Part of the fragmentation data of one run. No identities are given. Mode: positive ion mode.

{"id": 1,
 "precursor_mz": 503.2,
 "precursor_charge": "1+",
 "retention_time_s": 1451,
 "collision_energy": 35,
 "peaks": [[485.1,47],[341.0,279],[324.2,40],[323.2,999],[311.1,477],[291.1,69],[279.1,29],[217.1,34],[175.0,61],[161.2,67]]}

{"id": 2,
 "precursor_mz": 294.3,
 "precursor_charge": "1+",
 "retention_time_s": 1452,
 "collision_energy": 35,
 "peaks": [[277.0,24],[250.1,114],[249.1,999],[173.0,30]]}

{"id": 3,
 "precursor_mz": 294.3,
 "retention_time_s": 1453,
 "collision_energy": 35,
 "peaks": [[277.1,20],[250.0,89],[249.0,999],[173.0,25]]}

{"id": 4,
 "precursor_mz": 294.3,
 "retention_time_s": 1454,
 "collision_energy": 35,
 "peaks": [[277.1,22],[250.1,96],[249.0,999],[173.1,22]]}

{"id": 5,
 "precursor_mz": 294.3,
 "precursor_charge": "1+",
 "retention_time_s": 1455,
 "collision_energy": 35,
 "peaks": [[250.2,86],[249.0,999],[172.9,21]]}

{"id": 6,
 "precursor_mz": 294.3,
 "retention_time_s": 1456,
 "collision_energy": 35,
 "peaks": [[250.2,98],[249.1,999],[173.1,26]]}

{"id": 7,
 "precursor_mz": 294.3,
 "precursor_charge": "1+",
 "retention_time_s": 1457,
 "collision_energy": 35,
 "peaks": [[250.2,98],[249.1,999]]}

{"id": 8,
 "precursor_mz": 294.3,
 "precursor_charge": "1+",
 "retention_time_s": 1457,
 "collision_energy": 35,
 "peaks": [[250.1,110],[249.0,999],[173.1,29]]}

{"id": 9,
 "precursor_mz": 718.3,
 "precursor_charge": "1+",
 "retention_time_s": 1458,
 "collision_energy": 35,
 "peaks": [[701.2,290],[700.1,815],[682.1,288],[664.3,112],[470.1,606],[453.2,232],[452.2,999],[435.3,208],[434.2,884],[416.3,115]]}

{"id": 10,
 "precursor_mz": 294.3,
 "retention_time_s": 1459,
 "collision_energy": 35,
 "peaks": [[250.1,101],[249.0,999],[173.0,31]]}

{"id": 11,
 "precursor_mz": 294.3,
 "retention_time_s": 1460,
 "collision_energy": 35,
 "peaks": [[250.1,101],[249.0,999],[173.0,25]]}

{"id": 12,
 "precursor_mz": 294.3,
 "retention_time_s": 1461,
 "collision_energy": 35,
 "peaks": [[250.0,120],[249.0,999],[173.0,26]]}

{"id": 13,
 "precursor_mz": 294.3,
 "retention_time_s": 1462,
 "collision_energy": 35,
 "peaks": [[250.1,101],[249.0,999],[173.0,23]]}

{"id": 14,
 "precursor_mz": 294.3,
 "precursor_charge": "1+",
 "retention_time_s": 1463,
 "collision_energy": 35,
 "peaks": [[250.1,99],[249.1,999],[173.0,29]]}

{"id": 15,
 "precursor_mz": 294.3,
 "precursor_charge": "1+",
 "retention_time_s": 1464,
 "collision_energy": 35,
 "peaks": [[250.1,98],[249.1,999],[173.0,31]]}

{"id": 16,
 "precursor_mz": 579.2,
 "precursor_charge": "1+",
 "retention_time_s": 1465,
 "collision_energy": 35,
 "peaks": [[434.0,29],[433.0,999],[287.0,60]]}

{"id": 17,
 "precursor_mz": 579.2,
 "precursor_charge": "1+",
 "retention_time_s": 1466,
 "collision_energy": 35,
 "peaks": [[434.0,22],[433.0,999],[287.1,73]]}

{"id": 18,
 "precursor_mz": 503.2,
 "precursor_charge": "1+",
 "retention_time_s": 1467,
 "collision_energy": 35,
 "peaks": [[484.9,55],[341.0,361],[323.1,999],[311.1,625],[291.1,53],[279.1,31],[217.2,32],[187.0,28],[175.1,35],[161.1,54]]}

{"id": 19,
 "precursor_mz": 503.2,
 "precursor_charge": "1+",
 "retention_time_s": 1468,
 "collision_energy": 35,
 "peaks": [[485.0,43],[340.9,342],[323.2,999],[311.1,577],[291.1,53],[279.1,33],[217.0,35],[187.1,26],[175.1,32],[161.1,60]]}

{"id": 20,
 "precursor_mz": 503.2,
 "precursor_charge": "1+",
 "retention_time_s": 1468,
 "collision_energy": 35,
 "peaks": [[485.0,40],[340.9,352],[324.0,35],[323.1,999],[311.1,617],[291.2,56],[279.2,39],[217.1,32],[175.2,32],[161.0,69]]}

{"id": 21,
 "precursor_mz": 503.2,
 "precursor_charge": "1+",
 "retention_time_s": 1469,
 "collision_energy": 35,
 "peaks": [[484.9,38],[340.9,336],[323.1,999],[311.1,602],[291.2,54],[279.1,29],[217.1,29],[175.2,29],[161.1,58]]}

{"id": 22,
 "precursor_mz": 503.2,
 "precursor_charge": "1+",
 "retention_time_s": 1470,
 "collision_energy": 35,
 "peaks": [[485.0,46],[340.9,363],[324.2,36],[323.2,999],[311.1,658],[291.1,58],[279.1,38],[217.1,36],[175.2,28],[161.1,51]]}

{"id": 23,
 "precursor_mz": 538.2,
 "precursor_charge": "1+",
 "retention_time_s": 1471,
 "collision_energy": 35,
 "peaks": [[502.8,999],[473.0,22],[341.0,256],[328.9,184],[323.2,187],[311.1,357],[279.2,35]]}

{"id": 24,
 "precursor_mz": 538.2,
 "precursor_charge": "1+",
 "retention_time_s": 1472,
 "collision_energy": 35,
 "peaks": [[502.8,999],[340.9,205],[328.9,157],[323.2,191],[311.1,357],[279.1,37]]}

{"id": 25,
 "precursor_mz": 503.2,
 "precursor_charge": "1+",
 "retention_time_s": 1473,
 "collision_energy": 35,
 "peaks": [[485.2,39],[340.9,315],[323.2,999],[311.1,574],[291.1,57],[279.1,27],[217.1,33],[187.1,24],[175.1,34],[161.2,61]]}

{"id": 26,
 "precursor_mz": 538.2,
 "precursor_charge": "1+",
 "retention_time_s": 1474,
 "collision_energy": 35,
 "peaks": [[502.8,999],[340.8,266],[328.8,187],[323.1,205],[311.1,362],[279.2,37]]}

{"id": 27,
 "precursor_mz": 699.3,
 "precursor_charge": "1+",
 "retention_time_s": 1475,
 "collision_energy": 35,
 "peaks": [[681.3,167],[537.0,138],[507.0,190],[501.0,141],[489.2,327],[471.1,166],[321.2,216],[315.1,142],[311.3,185],[309.2,999]]}

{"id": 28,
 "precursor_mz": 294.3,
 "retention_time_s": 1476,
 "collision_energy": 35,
 "peaks": [[250.1,109],[249.1,999],[173.0,29]]}

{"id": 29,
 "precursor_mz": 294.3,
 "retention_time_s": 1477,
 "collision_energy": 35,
 "peaks": [[250.1,82],[249.1,999]]}

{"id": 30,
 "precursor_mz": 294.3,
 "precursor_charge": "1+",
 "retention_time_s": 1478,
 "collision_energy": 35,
 "peaks": [[250.2,87],[249.1,999],[173.1,26]]}

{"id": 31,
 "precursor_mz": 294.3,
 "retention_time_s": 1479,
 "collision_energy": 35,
 "peaks": [[250.1,102],[249.1,999],[173.1,25]]}

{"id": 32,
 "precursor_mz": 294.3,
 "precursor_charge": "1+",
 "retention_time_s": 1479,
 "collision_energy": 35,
 "peaks": [[250.2,119],[249.1,999],[173.1,32]]}

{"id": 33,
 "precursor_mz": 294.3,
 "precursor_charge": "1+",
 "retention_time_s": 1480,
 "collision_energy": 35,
 "peaks": [[250.1,108],[249.1,999]]}

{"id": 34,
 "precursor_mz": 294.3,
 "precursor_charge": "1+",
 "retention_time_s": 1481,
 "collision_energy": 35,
 "peaks": [[250.1,90],[249.0,999],[173.0,24]]}

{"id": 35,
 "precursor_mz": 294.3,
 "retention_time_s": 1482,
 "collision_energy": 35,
 "peaks": [[250.2,95],[249.0,999],[173.0,26]]}

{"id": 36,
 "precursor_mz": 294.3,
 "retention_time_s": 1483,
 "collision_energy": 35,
 "peaks": [[250.2,116],[249.1,999],[173.1,30]]}

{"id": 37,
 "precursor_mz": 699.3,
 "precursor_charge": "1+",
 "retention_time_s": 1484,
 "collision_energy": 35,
 "peaks": [[536.9,286],[506.9,341],[501.2,210],[489.0,348],[473.3,165],[471.1,185],[321.2,172],[315.1,142],[311.2,229],[309.2,999]]}

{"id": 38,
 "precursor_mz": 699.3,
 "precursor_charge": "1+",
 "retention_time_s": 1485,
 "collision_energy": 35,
 "peaks": [[679.2,173],[537.0,236],[507.0,259],[501.1,244],[489.0,364],[473.2,176],[471.3,182],[321.2,193],[311.3,344],[309.2,999]]}

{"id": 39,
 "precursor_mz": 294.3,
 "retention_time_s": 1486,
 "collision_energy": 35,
 "peaks": [[250.1,77],[249.0,999],[173.0,26]]}

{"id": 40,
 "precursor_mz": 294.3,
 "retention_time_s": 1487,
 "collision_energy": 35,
 "peaks": [[250.0,94],[249.0,999],[173.2,23]]}

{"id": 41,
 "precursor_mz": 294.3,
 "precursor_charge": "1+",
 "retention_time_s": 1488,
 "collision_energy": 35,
 "peaks": [[250.0,101],[249.0,999]]}

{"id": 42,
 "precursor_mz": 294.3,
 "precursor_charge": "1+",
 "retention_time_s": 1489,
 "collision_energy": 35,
 "peaks": [[250.1,114],[249.0,999]]}

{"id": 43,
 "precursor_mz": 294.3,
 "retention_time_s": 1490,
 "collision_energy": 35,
 "peaks": [[250.0,86],[249.0,999],[173.0,27]]}

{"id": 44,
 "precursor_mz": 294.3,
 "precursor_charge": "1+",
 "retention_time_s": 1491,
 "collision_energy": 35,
 "peaks": [[250.2,82],[249.0,999],[173.0,21]]}

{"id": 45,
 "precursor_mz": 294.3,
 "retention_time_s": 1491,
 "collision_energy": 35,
 "peaks": [[250.1,102],[249.1,999]]}

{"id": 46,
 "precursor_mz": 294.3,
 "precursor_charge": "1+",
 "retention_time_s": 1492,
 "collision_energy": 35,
 "peaks": [[250.0,104],[249.0,999],[173.2,20]]}

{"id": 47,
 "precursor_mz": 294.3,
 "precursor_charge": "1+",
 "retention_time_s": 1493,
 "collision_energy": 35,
 "peaks": [[250.0,100],[249.0,999],[173.0,28]]}

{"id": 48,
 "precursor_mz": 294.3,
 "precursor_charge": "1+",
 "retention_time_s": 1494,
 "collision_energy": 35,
 "peaks": [[250.1,104],[249.1,999],[173.0,31]]}

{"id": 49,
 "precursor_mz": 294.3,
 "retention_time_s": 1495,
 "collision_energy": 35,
 "peaks": [[250.0,88],[249.0,999]]}

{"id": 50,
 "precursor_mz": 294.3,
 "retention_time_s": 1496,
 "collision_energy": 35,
 "peaks": [[250.1,88],[249.1,999],[173.1,22]]}

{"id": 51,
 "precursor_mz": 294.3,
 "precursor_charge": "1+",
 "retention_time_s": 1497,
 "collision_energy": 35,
 "peaks": [[250.1,112],[249.1,999],[173.0,20]]}

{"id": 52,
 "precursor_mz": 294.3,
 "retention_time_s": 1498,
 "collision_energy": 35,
 "peaks": [[250.1,91],[249.0,999],[173.0,24]]}

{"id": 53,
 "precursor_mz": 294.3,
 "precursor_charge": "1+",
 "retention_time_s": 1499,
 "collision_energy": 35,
 "peaks": [[250.0,78],[249.0,999],[173.0,27]]}

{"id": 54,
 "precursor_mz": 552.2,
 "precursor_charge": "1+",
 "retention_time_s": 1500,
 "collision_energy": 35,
 "peaks": [[372.9,32],[343.0,999],[325.2,155]]}

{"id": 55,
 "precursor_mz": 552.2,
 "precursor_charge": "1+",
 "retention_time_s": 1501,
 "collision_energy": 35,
 "peaks": [[372.7,56],[343.0,999],[325.2,148]]}

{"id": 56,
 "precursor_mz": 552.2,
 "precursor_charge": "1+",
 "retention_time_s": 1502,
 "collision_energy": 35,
 "peaks": [[372.7,46],[343.0,999],[325.1,141]]}

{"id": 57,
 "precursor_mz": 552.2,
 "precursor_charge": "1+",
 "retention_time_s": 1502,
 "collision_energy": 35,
 "peaks": [[372.8,35],[342.9,999],[325.1,134]]}

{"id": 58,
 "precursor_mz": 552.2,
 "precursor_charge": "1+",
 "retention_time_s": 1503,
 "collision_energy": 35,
 "peaks": [[372.8,40],[343.0,999],[325.1,143]]}

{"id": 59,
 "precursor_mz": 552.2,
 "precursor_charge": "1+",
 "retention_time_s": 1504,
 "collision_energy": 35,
 "peaks": [[372.7,49],[343.0,999],[325.2,130]]}

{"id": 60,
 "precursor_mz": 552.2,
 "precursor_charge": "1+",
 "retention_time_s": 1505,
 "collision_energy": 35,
 "peaks": [[372.7,41],[343.0,999],[325.1,125]]}

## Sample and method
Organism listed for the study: Arabidopsis thaliana
Acquired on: LTQ-FT (Thermo Fisher Scientific)
Sample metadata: organism: Arabidopsis thaliana; ecotype: T87; tissue: culture cell
Data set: Arabidopsis thaliana T87 culture cell metabolite analysis
